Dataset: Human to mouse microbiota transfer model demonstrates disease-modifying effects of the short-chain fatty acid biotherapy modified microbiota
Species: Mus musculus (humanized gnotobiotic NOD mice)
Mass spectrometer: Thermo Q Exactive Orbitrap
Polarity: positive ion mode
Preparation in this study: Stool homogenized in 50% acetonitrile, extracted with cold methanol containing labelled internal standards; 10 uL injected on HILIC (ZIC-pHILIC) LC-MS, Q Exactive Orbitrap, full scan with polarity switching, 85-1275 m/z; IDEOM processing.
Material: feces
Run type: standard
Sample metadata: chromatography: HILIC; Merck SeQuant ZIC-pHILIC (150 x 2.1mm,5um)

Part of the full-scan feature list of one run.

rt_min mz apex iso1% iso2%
17.02 357.2832 9.3e4 - -
17.02 238.1807 8.5e4 - -
17.03 342.8599 1.1e5 - -
17.03 212.1757 8.3e4 - -
17.05 180.0448 3.0e5 - -
17.05 332.1633 1.2e5 - -
17.05 158.1655 1.2e5 - -
17.05 243.1705 7.8e4 - -
17.05 682.5197 7.5e4 - -
17.05 498.3417 7.4e4 - -
17.07 453.2782 1.7e5 - -
17.07 326.2813 7.4e4 - -
17.08 180.8950 7.7e4 - -
17.08 197.1292 7.6e4 - -
17.10 333.1467 1.1e5 - -
17.10 384.8147 1.0e5 - -
17.10 252.9166 7.7e4 - -
17.10 129.9573 7.4e4 - -
17.11 212.1288 2.2e5 - -
17.11 340.3270 2.2e5 - -
17.11 212.0566 1.9e5 - -
17.11 312.8829 8.7e4 - -
17.13 365.2070 8.5e4 - -
17.13 157.0976 7.7e4 - -
17.18 437.8212 1.1e5 - -
17.21 212.0788 1.9e5 - -
17.21 198.1858 8.6e4 - -
17.21 646.7410 8.5e4 - -
17.23 542.8542 7.7e4 - -
17.24 180.9402 9.6e4 - -
17.24 392.8269 7.9e4 - -
17.26 212.1342 1.9e5 - -
17.27 227.1993 1.4e5 - -
17.27 458.8300 8.8e4 - -
17.27 480.8519 7.7e4 - -
17.27 136.0760 7.6e4 - -
17.29 340.8049 1.3e5 - -
17.29 168.0695 7.8e4 - -
17.31 498.3413 8.1e4 - -
17.32 362.2417 9.2e4 - -
17.32 212.9867 8.5e4 - -
17.32 165.0679 8.0e4 - -
17.34 302.8995 9.3e4 - -
17.34 534.7618 7.7e4 - -
17.34 346.8582 7.6e4 - -
17.34 155.1071 7.4e4 - -
17.35 183.1022 1.0e5 - -
17.37 348.2574 1.1e5 - -
17.37 421.1745 9.5e4 - -
17.39 462.8511 7.4e4 - -
17.40 193.0956 1.2e5 - -
17.40 160.0761 9.7e4 - -
17.42 158.1180 8.2e4 - -
17.43 405.1993 1.2e5 - -
17.43 480.8204 9.5e4 - -
17.43 679.5725 7.8e4 - -
17.43 274.9346 7.4e4 - -
17.45 340.2942 2.1e5 - -
17.45 212.0623 2.0e5 - -
17.45 340.1924 1.9e5 - -
17.45 310.2015 8.2e4 - -
17.45 453.2402 7.6e4 - -
17.47 340.3379 2.2e5 - -
17.47 243.1704 8.8e4 - -
17.48 253.1798 8.7e4 - -
17.53 236.8975 3.1e5 - -
17.53 304.2485 7.8e4 - -
17.53 188.9420 7.6e4 - -
17.56 546.7943 1.0e5 - -
17.56 454.8487 8.3e4 - -
17.58 340.8045 1.3e5 - -
17.58 518.7891 8.3e4 - -
17.58 340.4255 7.9e4 - -
17.59 398.3246 8.8e4 - -
17.61 212.0570 1.4e5 - -
17.63 246.1340 7.8e4 - -
17.64 212.1122 1.7e5 - -
17.66 320.8798 1.2e5 - -
17.67 203.9562 3.0e5 - -
17.67 340.1814 1.3e5 - -
17.67 343.8961 9.0e4 - -
17.67 270.0834 8.2e4 - -
17.69 464.8420 7.7e4 - -
17.69 228.2326 7.5e4 - -
17.71 129.1388 1.9e5 - -
17.71 212.1287 1.8e5 - -
17.71 212.1762 9.7e4 - -
17.71 332.2585 9.2e4 - -
17.71 235.1701 8.1e4 - -
17.72 102.0341 3.2e5 - -
17.72 111.0394 1.9e5 - -
17.72 122.5474 1.8e5 - -
17.74 154.9481 1.0e5 - -
17.74 386.8524 7.9e4 - -
17.75 340.7181 1.3e5 - -
17.77 302.5655 1.5e5 - -
17.77 212.1231 1.4e5 - -
17.77 312.8822 7.6e4 - -
17.79 195.0659 8.4e4 - -
17.80 498.3418 8.3e4 - -
